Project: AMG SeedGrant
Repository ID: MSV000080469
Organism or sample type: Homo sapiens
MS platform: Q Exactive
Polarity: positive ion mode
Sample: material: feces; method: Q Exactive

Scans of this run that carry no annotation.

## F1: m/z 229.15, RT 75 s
very strong [> 50 %]: m/z 116.0708
strong [15–50 %]: m/z 86.0970
weak [≤ 4 %]: m/z 183.1495; 183.1129

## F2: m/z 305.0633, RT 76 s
very strong [> 50 %]: m/z 305.0628
strong [15–50 %]: m/z 223.0558
medium [4–15 %]: m/z 225.0618; 216.1420
weak [≤ 4 %]: m/z 86.0971; 188.1470; 177.0437; 147.1123; 186.0896; 130.0860

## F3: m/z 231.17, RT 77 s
very strong [> 50 %]: m/z 86.0969
medium [4–15 %]: m/z 231.1702
weak [≤ 4 %]: m/z 185.1649; 118.0865; 116.0706; 129.1025

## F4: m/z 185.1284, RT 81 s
very strong [> 50 %]: m/z 126.0915
strong [15–50 %]: m/z 185.1284; 125.1075; 143.1179
medium [4–15 %]: m/z 100.0761; 98.0605
weak [≤ 4 %]: m/z 117.9801; 86.0970; 114.9567; 167.1184

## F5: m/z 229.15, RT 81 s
very strong [> 50 %]: m/z 116.0708; 86.0970
weak [≤ 4 %]: m/z 183.1127; 183.1491

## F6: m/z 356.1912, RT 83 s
very strong [> 50 %]: m/z 356.1912
strong [15–50 %]: m/z 265.1278; 311.1331; 103.0393
medium [4–15 %]: m/z 191.0915; 103.0757; 235.1172; 147.0654
weak [≤ 4 %]: m/z 87.0444; 163.0968

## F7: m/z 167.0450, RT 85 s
very strong [> 50 %]: m/z 167.0451; 140.0342
medium [4–15 %]: m/z 121.0843
weak [≤ 4 %]: m/z 84.9602; 112.0396; 104.0135; 120.0808; 94.0292; 149.0343; 122.0240

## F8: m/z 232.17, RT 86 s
very strong [> 50 %]: m/z 86.0970; 87.1002
strong [15–50 %]: m/z 232.1737
medium [4–15 %]: m/z 186.1686; 119.0900
weak [≤ 4 %]: m/z 118.0867; 186.1492; 173.0930; 144.1018; 117.0749

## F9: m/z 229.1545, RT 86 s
very strong [> 50 %]: m/z 116.0708
strong [15–50 %]: m/z 86.0969; 229.1544

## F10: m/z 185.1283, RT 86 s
very strong [> 50 %]: m/z 126.0914
strong [15–50 %]: m/z 185.1283; 125.1074; 143.1178
medium [4–15 %]: m/z 100.0760; 98.0605
weak [≤ 4 %]: m/z 117.9799; 86.0969; 167.1178; 140.0359

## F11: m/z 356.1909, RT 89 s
very strong [> 50 %]: m/z 356.1912; 265.1279
strong [15–50 %]: m/z 311.1334; 103.0393
medium [4–15 %]: m/z 191.0916; 103.0757; 147.0650; 235.1176
weak [≤ 4 %]: m/z 163.0969; 207.1224

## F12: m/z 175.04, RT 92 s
very strong [> 50 %]: m/z 146.0411; 175.0438
strong [15–50 %]: m/z 155.0464
medium [4–15 %]: m/z 133.0333; 116.0708; 126.0439
weak [≤ 4 %]: m/z 158.0921; 130.0977; 104.0311; 117.0390

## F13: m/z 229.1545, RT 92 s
very strong [> 50 %]: m/z 116.0708
strong [15–50 %]: m/z 86.0969; 229.1544

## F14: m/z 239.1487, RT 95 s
very strong [> 50 %]: m/z 89.0602; 133.0860
strong [15–50 %]: m/z 239.1486
medium [4–15 %]: m/z 177.1121; 151.0966
weak [≤ 4 %]: m/z 195.1225; 107.0707; 87.0444

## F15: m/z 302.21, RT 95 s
very strong [> 50 %]: m/z 185.1648; 213.1596
strong [15–50 %]: m/z 86.0969
medium [4–15 %]: m/z 189.1234; 302.2057; 203.1389; 222.0625
weak [≤ 4 %]: m/z 116.0709; 284.1237; 102.0917

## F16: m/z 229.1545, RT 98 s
very strong [> 50 %]: m/z 116.0708
strong [15–50 %]: m/z 86.0969; 229.1544

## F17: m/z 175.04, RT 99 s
very strong [> 50 %]: m/z 146.0411; 175.0438
strong [15–50 %]: m/z 155.0463; 133.0334
medium [4–15 %]: m/z 116.0706; 126.0439; 158.0919; 130.0970
weak [≤ 4 %]: m/z 157.0759; 158.0598

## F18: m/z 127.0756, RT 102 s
very strong [> 50 %]: m/z 81.0705
strong [15–50 %]: m/z 127.0754; 109.0651
medium [4–15 %]: m/z 99.0445; 79.0548
weak [≤ 4 %]: m/z 81.0340; 99.0807; 109.0286; 84.9603

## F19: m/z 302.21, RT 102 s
very strong [> 50 %]: m/z 185.1647; 213.1595
strong [15–50 %]: m/z 86.0969
medium [4–15 %]: m/z 203.1388; 302.2075; 199.1803; 189.1239; 227.1753
weak [≤ 4 %]: m/z 222.0620; 116.0707

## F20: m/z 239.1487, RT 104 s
very strong [> 50 %]: m/z 89.0602; 133.0859
strong [15–50 %]: m/z 239.1487
medium [4–15 %]: m/z 177.1120; 151.0965
weak [≤ 4 %]: m/z 195.1226; 107.0708; 87.0445

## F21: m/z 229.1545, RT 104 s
very strong [> 50 %]: m/z 116.0708
strong [15–50 %]: m/z 86.0970; 229.1545

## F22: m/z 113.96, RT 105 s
very strong [> 50 %]: m/z 90.9482
strong [15–50 %]: m/z 113.9639; 108.9585
medium [4–15 %]: m/z 79.0548; 96.0814; 91.0579
weak [≤ 4 %]: m/z 97.0648

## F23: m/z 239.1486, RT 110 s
very strong [> 50 %]: m/z 89.0602; 133.0859
strong [15–50 %]: m/z 239.1486
medium [4–15 %]: m/z 177.1121; 151.0965
weak [≤ 4 %]: m/z 195.1225; 107.0705

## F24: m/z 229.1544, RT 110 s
very strong [> 50 %]: m/z 116.0708
strong [15–50 %]: m/z 86.0970; 229.1544

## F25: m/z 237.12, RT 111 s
very strong [> 50 %]: m/z 166.0862
strong [15–50 %]: m/z 120.0809
medium [4–15 %]: m/z 237.1236; 191.1176; 213.9229; 138.0551
weak [≤ 4 %]: m/z 86.0970; 146.0600

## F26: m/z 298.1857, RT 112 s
very strong [> 50 %]: m/z 253.1280
strong [15–50 %]: m/z 207.1227; 235.1175; 298.1859; 103.0393
medium [4–15 %]: m/z 133.0860; 136.0617; 89.0602; 121.0860; 131.0705

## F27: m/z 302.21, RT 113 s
very strong [> 50 %]: m/z 185.1649; 213.1597; 86.0970
strong [15–50 %]: m/z 199.1806; 227.1753; 189.1232
medium [4–15 %]: m/z 302.2076
weak [≤ 4 %]: m/z 203.1391; 80.9274; 296.0386

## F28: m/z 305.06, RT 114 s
very strong [> 50 %]: m/z 305.0608
strong [15–50 %]: m/z 177.0434
medium [4–15 %]: m/z 235.0849; 195.0539
weak [≤ 4 %]: m/z 247.0489; 261.0655; 133.0177; 279.0738; 159.0335; 277.0266

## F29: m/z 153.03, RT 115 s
very strong [> 50 %]: m/z 133.0335
strong [15–50 %]: m/z 153.0307; 120.0258
medium [4–15 %]: m/z 98.0129; 124.0281; 111.0205; 142.0389; 150.9913
weak [≤ 4 %]: m/z 104.0309; 107.0179

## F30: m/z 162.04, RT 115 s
very strong [> 50 %]: m/z 138.9859
strong [15–50 %]: m/z 153.0309; 133.0335; 162.0361; 115.9703
medium [4–15 %]: m/z 120.0809; 79.9494; 124.0282; 117.9800; 116.9723

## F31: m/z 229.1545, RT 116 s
very strong [> 50 %]: m/z 116.0709
strong [15–50 %]: m/z 86.0970; 229.1546

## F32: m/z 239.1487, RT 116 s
very strong [> 50 %]: m/z 89.0603; 133.0860
strong [15–50 %]: m/z 239.1487
medium [4–15 %]: m/z 177.1121; 151.0962; 195.1225
weak [≤ 4 %]: m/z 107.0708

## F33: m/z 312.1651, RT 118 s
very strong [> 50 %]: m/z 312.1649
strong [15–50 %]: m/z 221.1019; 267.1071
medium [4–15 %]: m/z 103.0393; 191.0914; 103.0758; 119.0704
weak [≤ 4 %]: m/z 87.0446; 221.0806; 147.0648

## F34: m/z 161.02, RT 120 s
very strong [> 50 %]: m/z 137.9868; 132.0143
strong [15–50 %]: m/z 141.0195; 114.9717; 112.0170; 161.0166
medium [4–15 %]: m/z 116.9634; 78.9504; 134.9745; 113.9640

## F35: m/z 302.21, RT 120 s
very strong [> 50 %]: m/z 185.1647; 213.1595; 86.0970
strong [15–50 %]: m/z 199.1801; 189.1236
medium [4–15 %]: m/z 302.2062; 227.1753
weak [≤ 4 %]: m/z 84.0448; 195.8908; 116.0712

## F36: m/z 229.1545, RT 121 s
very strong [> 50 %]: m/z 116.0708
strong [15–50 %]: m/z 86.0970; 229.1545

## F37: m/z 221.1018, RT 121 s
very strong [> 50 %]: m/z 103.0394
strong [15–50 %]: m/z 103.0757; 87.0446
medium [4–15 %]: m/z 119.0704; 147.0651; 99.0444
weak [≤ 4 %]: m/z 163.0963; 89.0601; 191.0917; 186.0890

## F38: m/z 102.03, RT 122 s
very strong [> 50 %]: m/z 79.0184
strong [15–50 %]: m/z 88.0236; 97.0085
medium [4–15 %]: m/z 84.0452; 85.0294; 91.0020; 90.0014
weak [≤ 4 %]: m/z 99.0067

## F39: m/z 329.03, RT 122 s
very strong [> 50 %]: m/z 329.0345
strong [15–50 %]: m/z 271.0292; 103.0393; 266.1314
medium [4–15 %]: m/z 312.1361; 201.0236; 104.0426; 213.0237; 227.0390
weak [≤ 4 %]: m/z 227.0032

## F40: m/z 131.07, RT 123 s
very strong [> 50 %]: m/z 107.9507; 125.9611; 89.9404
strong [15–50 %]: m/z 87.0044; 113.9640
medium [4–15 %]: m/z 131.0698; 113.0600; 88.0047; 90.9482; 97.0100

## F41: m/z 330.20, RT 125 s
very strong [> 50 %]: m/z 116.0709
strong [15–50 %]: m/z 330.2015; 215.1389; 217.1179; 187.1443; 229.1543
medium [4–15 %]: m/z 86.0972; 103.0397; 211.1443; 312.1924

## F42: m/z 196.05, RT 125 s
very strong [> 50 %]: m/z 135.0309
strong [15–50 %]: m/z 113.0362; 126.0257; 112.0284; 104.0310; 161.0487; 159.0490
medium [4–15 %]: m/z 160.0568; 191.0227; 121.0336

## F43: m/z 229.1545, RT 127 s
very strong [> 50 %]: m/z 116.0708
strong [15–50 %]: m/z 86.0969; 229.1544

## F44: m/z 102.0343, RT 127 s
very strong [> 50 %]: m/z 79.0185; 88.0237
strong [15–50 %]: m/z 84.0451; 97.0080; 85.0291

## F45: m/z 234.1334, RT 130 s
very strong [> 50 %]: m/z 234.1333; 216.1228; 104.0709
strong [15–50 %]: m/z 198.1124; 90.0554; 86.0606; 130.0500
medium [4–15 %]: m/z 188.1280; 103.0758; 124.0757

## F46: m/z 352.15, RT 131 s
very strong [> 50 %]: m/z 120.0809; 263.1024
strong [15–50 %]: m/z 235.1078; 217.0972; 205.0818; 352.1498; 136.0756; 249.1597
medium [4–15 %]: m/z 277.1551; 223.1076

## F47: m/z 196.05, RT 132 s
very strong [> 50 %]: m/z 135.0309; 113.0362
strong [15–50 %]: m/z 112.0284; 126.0256; 104.0310; 161.0485; 159.0489
medium [4–15 %]: m/z 160.0568; 136.0394; 191.0225

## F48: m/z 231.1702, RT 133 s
very strong [> 50 %]: m/z 231.1702; 132.1020
strong [15–50 %]: m/z 86.0970; 185.1649
weak [≤ 4 %]: m/z 117.0744; 129.1027; 203.0815; 213.1599; 166.0683; 96.1309

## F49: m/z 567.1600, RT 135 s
very strong [> 50 %]: m/z 391.0908
strong [15–50 %]: m/z 329.0902; 233.0331
medium [4–15 %]: m/z 347.1016; 275.0431; 373.0798; 349.0797; 251.0443; 231.0533; 287.0807

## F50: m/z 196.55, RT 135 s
very strong [> 50 %]: m/z 135.0309; 113.0362; 126.0257
strong [15–50 %]: m/z 112.0284; 161.0485; 104.0310; 191.0224; 136.0396; 159.0490
medium [4–15 %]: m/z 103.0232

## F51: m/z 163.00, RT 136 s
very strong [> 50 %]: m/z 139.9821
strong [15–50 %]: m/z 75.0269; 116.9664
medium [4–15 %]: m/z 80.9456; 97.0288; 145.0319
weak [≤ 4 %]: m/z 98.9559; 103.0215; 87.0445; 135.0805

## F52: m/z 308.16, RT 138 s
very strong [> 50 %]: m/z 219.1127; 120.0809; 191.1178
strong [15–50 %]: m/z 161.0921
medium [4–15 %]: m/z 308.1601; 86.0970; 262.0748
weak [≤ 4 %]: m/z 236.0908; 162.0579; 191.0375

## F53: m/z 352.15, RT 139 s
very strong [> 50 %]: m/z 166.0862; 187.0711
strong [15–50 %]: m/z 120.0809; 159.0764; 141.0657; 281.1132
medium [4–15 %]: m/z 352.1468; 143.1181; 171.1133; 263.1030

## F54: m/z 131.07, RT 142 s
very strong [> 50 %]: m/z 125.9610; 107.9507; 89.9403; 87.0046; 113.9639
medium [4–15 %]: m/z 131.0697; 97.0101; 88.0045; 113.0598; 90.9485

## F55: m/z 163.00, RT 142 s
very strong [> 50 %]: m/z 139.9821
strong [15–50 %]: m/z 116.9664
medium [4–15 %]: m/z 80.9456
weak [≤ 4 %]: m/z 98.9559; 75.0269; 135.0805

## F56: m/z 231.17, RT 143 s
very strong [> 50 %]: m/z 86.0969; 231.1698
strong [15–50 %]: m/z 129.1023; 132.1022; 84.0813
medium [4–15 %]: m/z 170.0602; 185.1655; 147.1132; 185.0380; 203.0821

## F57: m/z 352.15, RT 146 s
very strong [> 50 %]: m/z 166.0862; 187.0712
strong [15–50 %]: m/z 120.0809; 141.0658; 159.0763; 281.1129
medium [4–15 %]: m/z 352.1487; 115.0868; 235.1074; 186.0759

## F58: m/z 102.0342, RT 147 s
very strong [> 50 %]: m/z 79.0185
strong [15–50 %]: m/z 88.0237
medium [4–15 %]: m/z 97.0078; 84.0451; 91.0017
weak [≤ 4 %]: m/z 85.0288; 97.0291; 80.9313; 78.9977

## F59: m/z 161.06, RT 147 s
very strong [> 50 %]: m/z 139.0515
strong [15–50 %]: m/z 126.0439; 137.9868; 148.0568
medium [4–15 %]: m/z 120.0809; 113.0363; 117.0388; 114.9717; 104.0311
weak [≤ 4 %]: m/z 119.0019

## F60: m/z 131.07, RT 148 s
very strong [> 50 %]: m/z 87.0046; 125.9611; 107.9507; 113.9639; 89.9404
strong [15–50 %]: m/z 96.0097
medium [4–15 %]: m/z 88.0048; 97.0100; 113.0599; 90.9481
